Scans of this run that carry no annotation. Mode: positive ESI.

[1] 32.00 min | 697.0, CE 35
MZ	Rel. Int.
385.0	4
487.0	4
488.1	100
508.1	4
561.2	6
582.9	12
653.1	5
660.8	10
675.9	5
677.0	5
678.1	7
678.9	33
680.2	6

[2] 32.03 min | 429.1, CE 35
MZ	Rel. Int.
281.1	5
314.9	7
334.9	10
341.1	100
358.5	7
368.0	5
369.0	6
383.1	6
384.2	9
385.2	12
388.1	6
393.1	10
400.9	4
409.1	11
410.2	30
411.0	82
412.0	8
429.2	6

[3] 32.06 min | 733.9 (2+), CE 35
MZ	Rel. Int.
575.5	25
579.4	15
619.0	55
620.1	57
645.4	13
668.4	26
675.1	13
688.0	30
689.3	18
697.3	34
698.1	21
713.0	23
714.0	15
715.1	100
716.0	84
717.2	26
921.6	15
1034.5	35

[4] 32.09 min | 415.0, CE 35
MZ	Rel. Int.
320.9	13
326.9	100
329.1	5
340.9	4
344.9	8
352.0	5
369.0	6
370.1	7
370.9	11
374.0	6
379.1	11
387.2	6
395.3	8
396.3	41
397.1	64
398.0	5
399.0	6
414.9	7

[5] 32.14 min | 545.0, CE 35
MZ	Rel. Int.
184.1	4
356.0	100
384.0	32
386.0	4
430.3	7
431.1	10
451.0	9
486.0	4
500.1	8
501.0	11
508.0	5
509.0	15
525.1	9
526.2	24
527.0	54
528.1	5

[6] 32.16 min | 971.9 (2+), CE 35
MZ	Rel. Int.
722.4	30
793.6	27
809.5	100
813.0	29
835.7	25
856.9	35
857.9	33
884.2	22
913.2	22
922.4	34
925.9	25
927.7	22
940.6	22
953.3	80
954.2	80
1116.4	21
1203.3	26
1324.4	27

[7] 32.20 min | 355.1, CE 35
MZ	Rel. Int.
266.5	18
267.2	100
285.0	14
336.2	5
337.0	34
339.1	5

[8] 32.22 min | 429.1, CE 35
MZ	Rel. Int.
334.7	7
341.0	100
358.5	11
369.1	4
383.0	6
385.0	12
387.8	6
390.8	4
393.0	13
409.1	11
410.3	34
411.0	62
412.0	10
429.0	6

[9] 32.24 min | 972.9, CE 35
MZ	Rel. Int.
447.4	9
722.4	25
723.5	14
730.4	14
737.9	13
809.4	37
810.5	18
812.8	12
858.1	19
858.9	20
908.9	14
910.8	9
918.8	12
923.9	12
926.7	10
937.5	13
954.5	100
955.4	22

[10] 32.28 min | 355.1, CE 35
MZ	Rel. Int.
266.9	100
285.0	10
336.5	10
337.1	29
339.1	4

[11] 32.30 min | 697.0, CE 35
MZ	Rel. Int.
488.1	100
560.8	5
582.3	4
583.0	9
650.9	4
653.1	5
660.9	12
677.1	7
678.4	21
679.1	30
680.2	5

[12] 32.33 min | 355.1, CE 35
MZ	Rel. Int.
267.0	100
284.8	13
311.2	5
336.3	7
337.1	29
339.2	4

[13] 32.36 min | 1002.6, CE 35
MZ	Rel. Int.
742.2	16
782.4	21
790.0	24
800.4	22
853.2	23
866.1	16
885.6	17
887.7	71
895.4	65
913.6	79
940.3	19
948.2	17
955.7	15
963.1	21
965.9	28
980.3	24
983.9	100
984.8	94

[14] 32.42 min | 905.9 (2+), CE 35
MZ	Rel. Int.
631.3	43
705.4	13
706.5	16
773.8	12
775.5	13
791.2	17
792.1	38
793.5	30
869.3	39
870.4	13
877.2	11
878.9	13
886.2	11
887.2	100
887.9	89
888.6	39
1000.5	17
1162.4	17

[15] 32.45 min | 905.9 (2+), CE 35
MZ	Rel. Int.
631.5	23
706.6	12
775.5	7
791.2	16
792.3	12
793.5	22
861.9	6
867.8	6
869.0	16
870.3	8
886.8	18
887.7	100
888.6	27
889.6	6
1000.5	9
1018.4	7
1144.5	10
1162.4	12

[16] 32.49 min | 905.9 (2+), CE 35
MZ	Rel. Int.
631.4	16
706.5	7
774.5	5
790.7	8
791.4	13
792.2	9
793.4	16
868.7	5
869.5	9
870.5	6
877.2	5
886.8	16
887.7	100
888.7	12
1000.3	12
1018.4	7
1144.6	6
1162.6	10

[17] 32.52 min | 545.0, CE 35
MZ	Rel. Int.
184.0	7
356.0	100
384.0	44
386.0	7
431.0	11
447.1	4
451.0	5
500.1	5
501.0	8
508.2	4
509.1	9
525.1	6
526.2	23
527.0	49
527.9	9
544.9	4

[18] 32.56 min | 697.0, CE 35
MZ	Rel. Int.
385.1	5
488.1	100
508.1	5
561.1	5
582.4	6
583.2	17
650.9	5
661.0	17
670.0	4
677.0	8
678.2	15
679.0	42
680.2	5

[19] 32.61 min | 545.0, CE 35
MZ	Rel. Int.
184.1	5
356.0	100
384.0	39
386.1	8
430.9	4
451.0	6
501.2	6
509.2	6
525.3	6
526.2	21
527.0	29
527.9	9

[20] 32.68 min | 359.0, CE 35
MZ	Rel. Int.
265.0	4
270.1	7
315.1	9
323.0	7
339.2	9
340.4	27
341.1	100
342.2	6
358.8	9

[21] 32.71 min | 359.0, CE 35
MZ	Rel. Int.
269.9	5
296.8	4
303.1	5
314.4	5
315.1	7
326.9	5
339.0	9
340.4	32
341.1	100
342.1	10
358.8	10

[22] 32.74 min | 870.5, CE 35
MZ	Rel. Int.
380.9	13
450.2	20
468.0	24
733.8	11
755.9	45
810.5	11
823.9	14
826.0	13
826.6	29
831.9	11
833.7	15
834.4	13
840.3	20
850.2	26
851.7	62
852.6	100
853.7	12
860.6	14

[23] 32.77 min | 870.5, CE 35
MZ	Rel. Int.
282.2	16
381.3	21
450.3	26
468.3	29
485.9	13
734.1	15
755.9	27
793.0	10
823.9	12
825.3	11
826.5	55
831.9	10
834.2	37
839.9	11
849.8	21
851.0	17
851.9	100
852.7	96

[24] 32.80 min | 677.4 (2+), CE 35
MZ	Rel. Int.
480.3	18
518.0	20
563.9	88
575.4	100
576.1	16
579.3	36
610.0	37
613.6	21
619.0	52
658.7	38
659.4	24
660.0	18
668.3	36
822.5	15
874.5	19
921.5	35
989.5	27
1034.6	39

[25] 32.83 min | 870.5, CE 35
MZ	Rel. Int.
300.2	10
450.4	22
468.3	14
571.5	9
755.4	14
756.1	19
757.1	9
824.0	13
824.9	9
826.4	44
832.2	10
833.7	10
834.4	15
840.5	16
850.0	12
851.5	26
852.2	100
852.9	35

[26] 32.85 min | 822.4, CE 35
MZ	Rel. Int.
579.3	10
707.6	6
804.4	100

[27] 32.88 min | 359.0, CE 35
MZ	Rel. Int.
265.0	4
270.0	5
313.2	5
315.1	6
318.0	5
323.0	6
327.0	5
339.0	11
340.3	19
341.1	100
342.2	7
358.9	12

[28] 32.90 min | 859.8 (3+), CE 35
MZ	Rel. Int.
723.9	10
745.0	41
745.9	15
764.2	10
793.2	54
796.2	9
798.8	14
801.2	13
812.9	21
813.9	13
814.7	10
815.9	11
821.2	15
822.9	34
823.9	12
839.0	17
841.0	100
842.0	84

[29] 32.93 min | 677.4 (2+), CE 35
MZ	Rel. Int.
461.6	20
480.3	21
503.8	19
518.0	21
563.9	81
575.5	100
579.3	33
609.9	44
619.0	61
658.6	19
659.3	27
660.0	21
668.6	39
822.4	16
874.4	25
921.5	46
989.5	31
1034.6	49

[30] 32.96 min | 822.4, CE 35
MZ	Rel. Int.
480.2	4
579.3	12
707.7	10
803.9	20
804.5	100

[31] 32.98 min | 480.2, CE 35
MZ	Rel. Int.
235.1	10
253.1	92
334.1	18
352.1	60
365.3	19
381.3	19
385.9	8
408.2	8
434.1	12
435.1	13
436.3	10
437.3	8
444.0	14
445.1	10
452.2	40
461.3	14
462.1	100
463.0	20

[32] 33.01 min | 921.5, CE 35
MZ	Rel. Int.
480.4	14
579.4	48
676.3	16
678.5	12
694.5	20
707.6	11
784.8	15
793.4	61
804.4	34
806.7	39
822.5	25
858.0	17
884.9	29
893.6	30
899.4	16
900.7	12
903.0	82
903.8	100

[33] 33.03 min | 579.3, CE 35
MZ	Rel. Int.
352.2	6
443.2	6
451.2	8
462.2	7
465.1	13
480.2	12
484.9	10
485.9	8
533.1	8
534.2	9
535.1	6
540.9	6
543.0	16
551.2	29
559.1	9
560.0	11
561.1	100
562.2	14

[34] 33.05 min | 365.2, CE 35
MZ	Rel. Int.
110.1	8
251.0	5
266.1	7
271.1	4
294.1	4
304.8	4
320.1	11
321.1	11
324.0	6
328.9	6
336.0	6
337.1	80
345.2	7
347.0	100
348.2	10
364.8	7

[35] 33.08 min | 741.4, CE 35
MZ	Rel. Int.
453.3	7
471.2	6
497.3	5
514.4	8
531.3	6
550.3	6
567.4	7
584.4	6
627.1	6
664.7	9
681.5	16
705.3	5
706.5	10
707.4	19
721.0	5
722.8	15
723.7	43
724.6	100

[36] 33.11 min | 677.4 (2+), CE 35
MZ	Rel. Int.
480.2	16
517.7	17
554.8	16
562.7	26
563.9	74
575.5	100
579.2	30
609.9	28
613.5	16
619.0	54
659.0	77
660.0	39
668.5	24
874.6	17
921.5	30
989.6	23
1034.6	40
1149.6	17

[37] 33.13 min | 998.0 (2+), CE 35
MZ	Rel. Int.
712.3	10
741.5	100
742.5	18
854.6	27
877.0	12
883.9	13
933.8	12
953.6	12
962.1	12
980.1	43
981.2	37
1024.4	12
1095.7	31
1096.7	9
1210.6	18
1211.7	10
1422.7	12
1423.8	11

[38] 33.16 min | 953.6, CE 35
MZ	Rel. Int.
647.3	12
664.4	13
707.6	13
724.5	40
741.4	20
817.1	11
831.3	11
839.0	38
879.1	11
907.8	11
916.9	31
919.6	19
921.9	18
930.9	13
934.3	15
935.1	62
935.8	60
936.7	100

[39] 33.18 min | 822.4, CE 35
MZ	Rel. Int.
579.3	14
707.9	13
775.7	4
784.0	4
786.1	7
803.7	23
804.5	100

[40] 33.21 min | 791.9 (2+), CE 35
MZ	Rel. Int.
548.4	9
656.0	13
663.6	13
676.7	17
677.8	18
698.0	9
712.1	12
729.2	15
741.5	30
742.4	11
755.1	9
756.0	17
772.0	11
773.6	100
774.7	44
782.9	16
953.8	10
1095.8	11

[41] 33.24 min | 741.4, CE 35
MZ	Rel. Int.
514.4	6
567.4	11
584.3	5
626.6	12
627.2	9
647.6	8
664.5	11
681.0	12
681.7	12
694.8	8
697.0	5
705.0	9
706.2	10
707.4	15
721.0	10
722.5	17
723.4	53
724.5	100

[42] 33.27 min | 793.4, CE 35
MZ	Rel. Int.
649.4	7
656.9	5
679.0	22
733.9	6
734.9	5
741.5	13
742.6	11
746.6	8
749.2	7
754.9	6
757.0	15
757.7	8
758.5	5
773.1	6
774.0	5
775.1	100
776.2	27
783.7	13

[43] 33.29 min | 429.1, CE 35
MZ	Rel. Int.
314.9	4
334.9	8
341.1	100
357.0	5
358.7	11
383.1	8
385.1	16
393.0	10
401.2	7
409.1	9
410.4	33
411.1	66
412.0	15

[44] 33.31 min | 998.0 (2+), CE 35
MZ	Rel. Int.
606.1	18
711.9	32
741.6	95
742.5	18
792.0	23
854.5	41
933.9	19
952.6	18
953.8	24
955.5	17
961.5	26
962.7	20
974.0	33
979.3	88
980.3	100
1095.8	41
1210.9	33
1422.8	20

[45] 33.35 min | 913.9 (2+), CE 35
MZ	Rel. Int.
665.5	8
722.4	33
774.4	7
791.3	16
799.0	6
800.2	10
809.5	100
810.6	7
887.3	31
891.1	7
895.4	17
896.0	38
896.6	12
982.4	6
1000.3	42
1018.6	12
1035.6	10
1087.5	6

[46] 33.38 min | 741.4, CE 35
MZ	Rel. Int.
471.4	7
531.3	7
567.6	8
585.4	7
594.5	7
605.0	7
612.5	8
626.9	17
644.8	9
664.5	10
681.4	14
704.9	15
706.7	12
707.6	18
720.9	11
722.8	50
723.6	34
724.5	100

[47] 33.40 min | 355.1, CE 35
MZ	Rel. Int.
267.0	100
285.0	17
311.1	4
336.3	9
337.0	31
338.0	5

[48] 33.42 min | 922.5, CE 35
MZ	Rel. Int.
579.4	14
648.3	17
694.4	16
722.7	13
793.5	13
804.3	19
805.4	11
808.1	20
809.3	20
875.7	17
876.9	13
885.9	15
886.6	20
901.1	17
902.1	12
903.7	100
904.6	85
905.5	31

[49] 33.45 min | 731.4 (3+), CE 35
MZ	Rel. Int.
536.1	9
594.9	15
616.9	31
637.0	14
642.1	21
670.8	10
685.1	11
686.1	13
687.0	11
688.0	10
693.0	12
694.1	29
694.9	26
711.0	18
712.3	14
713.0	100
714.0	50
714.7	13

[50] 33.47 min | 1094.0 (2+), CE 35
MZ	Rel. Int.
660.4	18
932.2	16
971.7	20
978.9	23
1000.4	23
1047.1	22
1048.3	34
1049.7	16
1057.4	24
1066.7	31
1072.4	22
1073.2	18
1075.5	100
1076.5	31
1168.3	28
1169.2	27
1191.0	16
1348.6	18

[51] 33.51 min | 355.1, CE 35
MZ	Rel. Int.
267.0	100
285.0	11
336.3	8
337.0	36
339.1	4

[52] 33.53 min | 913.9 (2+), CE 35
MZ	Rel. Int.
704.0	13
722.6	24
791.5	19
800.2	13
808.7	12
809.5	100
810.5	31
867.5	10
877.8	12
886.9	21
887.6	19
895.8	75
896.8	48
1000.4	44
1001.6	16
1018.4	15
1087.5	15
1162.4	10

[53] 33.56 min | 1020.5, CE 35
MZ	Rel. Int.
389.2	14
488.3	8
571.3	12
670.3	53
688.4	21
739.5	17
757.4	9
775.6	11
803.5	10
820.5	100
852.4	47
870.4	25
888.3	9
983.9	9
1001.4	9
1002.0	22
1002.7	23
1003.6	13

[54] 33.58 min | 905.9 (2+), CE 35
MZ	Rel. Int.
706.5	14
769.8	10
775.6	7
791.2	13
792.2	10
793.4	31
859.8	6
861.4	6
869.2	20
870.1	10
887.3	100
888.1	38
888.7	31
889.5	6
1000.1	11
1000.7	7
1018.4	9
1019.5	6

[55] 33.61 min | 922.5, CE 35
MZ	Rel. Int.
579.6	10
694.3	9
787.1	8
793.5	15
799.9	9
804.6	12
807.7	30
809.5	9
822.4	15
825.4	8
861.5	9
885.7	13
886.6	11
893.5	10
901.8	10
903.6	48
904.4	100
905.5	20

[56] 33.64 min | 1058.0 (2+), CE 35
MZ	Rel. Int.
782.9	11
906.9	15
942.5	11
943.5	14
961.0	14
992.9	13
994.4	11
998.7	12
1022.9	10
1025.9	15
1028.4	100
1037.0	28
1038.0	11
1039.7	81
1040.7	19
1223.4	12
1563.8	53
1565.0	31

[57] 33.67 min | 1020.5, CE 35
MZ	Rel. Int.
389.2	13
488.3	11
571.4	7
670.3	63
688.4	24
739.3	19
757.5	11
803.5	8
820.4	100
852.4	32
853.4	5
870.4	19
888.7	6
985.4	6
1001.4	15
1002.1	16
1002.7	21
1003.6	8

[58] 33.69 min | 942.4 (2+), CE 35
MZ	Rel. Int.
419.3	20
662.4	33
749.5	100
827.8	22
834.7	18
905.7	30
921.7	21
923.8	61
924.6	73
975.5	20
1116.5	46
1134.5	40
1135.7	44
1221.6	23
1264.4	20
1422.7	44
1423.8	27
1464.6	40

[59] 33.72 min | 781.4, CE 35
MZ	Rel. Int.
645.0	11
658.7	7
663.0	8
666.9	31
667.9	8
686.9	7
718.9	8
727.1	7
734.9	13
737.3	8
742.7	12
744.3	8
745.1	33
761.0	10
762.4	34
763.3	100
764.3	13
771.7	8

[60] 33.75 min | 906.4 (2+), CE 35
MZ	Rel. Int.
706.4	19
707.5	8
770.1	10
775.5	9
791.8	20
792.6	12
793.5	29
794.4	14
846.7	9
861.1	9
869.8	18
871.0	10
879.3	11
887.4	86
888.5	100
891.2	8
1000.4	17
1019.7	9

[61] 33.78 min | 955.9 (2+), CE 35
MZ	Rel. Int.
447.3	23
633.5	11
690.5	42
777.4	100
890.5	31
937.9	21
1003.5	21
1116.5	38
1134.4	34
1163.6	29
1203.5	16
1221.5	17
1292.8	17
1432.7	10
1446.8	17
1450.7	35
1464.6	24
1521.7	15

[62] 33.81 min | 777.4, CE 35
MZ	Rel. Int.
276.2	12
390.3	12
447.3	25
585.3	9
586.3	11
603.2	7
633.4	28
690.5	7
698.5	7
715.5	15
716.6	7
733.4	14
740.9	6
741.6	14
742.5	14
747.5	7
759.4	100
760.4	64

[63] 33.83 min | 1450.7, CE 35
MZ	Rel. Int.
447.3	11
633.4	10
690.4	19
759.5	8
760.4	5
777.4	46
890.5	12
986.4	7
1003.6	7
1163.6	23
1292.7	6
1371.7	7
1388.9	7
1406.9	7
1414.7	14
1415.7	20
1432.8	100
1433.8	77

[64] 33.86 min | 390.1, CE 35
MZ	Rel. Int.
175.2	7
247.0	4
248.1	6
281.1	6
299.1	23
301.1	6
303.1	8
311.2	4
319.0	63
344.1	6
345.1	13
353.7	5
355.1	5
361.5	6
362.2	36
371.2	12
372.1	100
373.1	39

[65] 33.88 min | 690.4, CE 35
MZ	Rel. Int.
276.1	6
390.2	9
447.3	31
471.2	6
498.3	7
575.8	18
597.0	7
628.3	9
630.9	6
633.6	7
643.9	8
646.2	24
654.2	28
655.4	50
669.9	7
671.3	16
672.3	100
673.4	52

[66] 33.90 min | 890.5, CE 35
MZ	Rel. Int.
447.3	12
633.4	20
690.5	36
698.3	6
753.8	5
775.9	17
777.7	19
828.4	10
837.6	7
844.0	9
844.6	5
846.4	5
853.8	17
854.8	15
855.6	12
871.6	36
872.5	100
873.5	54

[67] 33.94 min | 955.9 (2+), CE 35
MZ	Rel. Int.
447.3	28
633.4	19
690.4	50
777.4	100
778.5	23
890.6	36
937.9	16
938.6	24
1003.6	23
1116.5	38
1134.5	35
1163.6	26
1203.5	17
1292.7	16
1450.7	26
1451.7	16
1464.6	20
1521.7	18

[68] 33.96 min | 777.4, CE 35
MZ	Rel. Int.
276.3	6
447.4	18
586.3	8
603.3	6
633.5	22
641.0	7
655.2	6
663.0	13
715.2	10
716.5	6
730.9	8
733.4	9
741.0	18
742.3	16
747.4	6
756.8	7
759.4	100
760.4	46

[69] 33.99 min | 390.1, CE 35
MZ	Rel. Int.
175.1	7
232.1	5
261.0	5
299.0	13
318.4	6
319.0	37
345.1	11
346.1	8
347.1	6
349.0	7
354.0	9
355.1	6
360.7	5
361.5	7
362.1	24
371.3	23
372.1	100
373.1	34

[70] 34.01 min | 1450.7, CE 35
MZ	Rel. Int.
447.3	17
690.4	22
759.5	16
777.4	52
890.7	21
1163.6	23
1258.5	9
1292.8	8
1359.9	11
1371.5	11
1388.7	11
1400.7	8
1406.7	14
1414.6	14
1415.6	25
1431.9	8
1432.7	100
1433.6	95

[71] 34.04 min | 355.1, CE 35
MZ	Rel. Int.
267.1	100
284.9	13
311.0	4
336.9	41
338.0	5
339.3	5

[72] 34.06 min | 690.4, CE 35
MZ	Rel. Int.
276.2	7
447.2	13
576.0	16
595.9	7
597.0	7
628.5	8
629.5	7
630.8	9
644.0	8
646.0	10
651.9	9
654.2	20
655.3	24
669.6	9
670.5	5
672.0	100
672.8	6
673.5	28

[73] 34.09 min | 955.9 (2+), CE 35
MZ	Rel. Int.
447.3	27
633.4	13
690.4	54
777.6	100
890.4	38
937.3	14
938.1	41
1003.5	26
1116.4	41
1134.6	31
1163.6	28
1203.4	17
1221.6	26
1292.6	20
1446.4	17
1450.7	28
1464.6	27
1521.7	20

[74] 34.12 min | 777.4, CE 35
MZ	Rel. Int.
276.2	7
390.3	6
447.3	13
586.2	6
633.5	19
641.0	9
663.0	17
715.6	12
716.6	7
730.8	6
733.0	9
740.8	15
741.5	10
742.6	13
757.0	8
758.3	14
759.3	100
760.4	46

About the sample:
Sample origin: Homo sapiens
Instrument: Thermo LTQ XL
Material: sweat
Method: gel loaded with 175ug_Peptide
Fraction: gel slice 13
Treatment: exercise on treadmill
Sample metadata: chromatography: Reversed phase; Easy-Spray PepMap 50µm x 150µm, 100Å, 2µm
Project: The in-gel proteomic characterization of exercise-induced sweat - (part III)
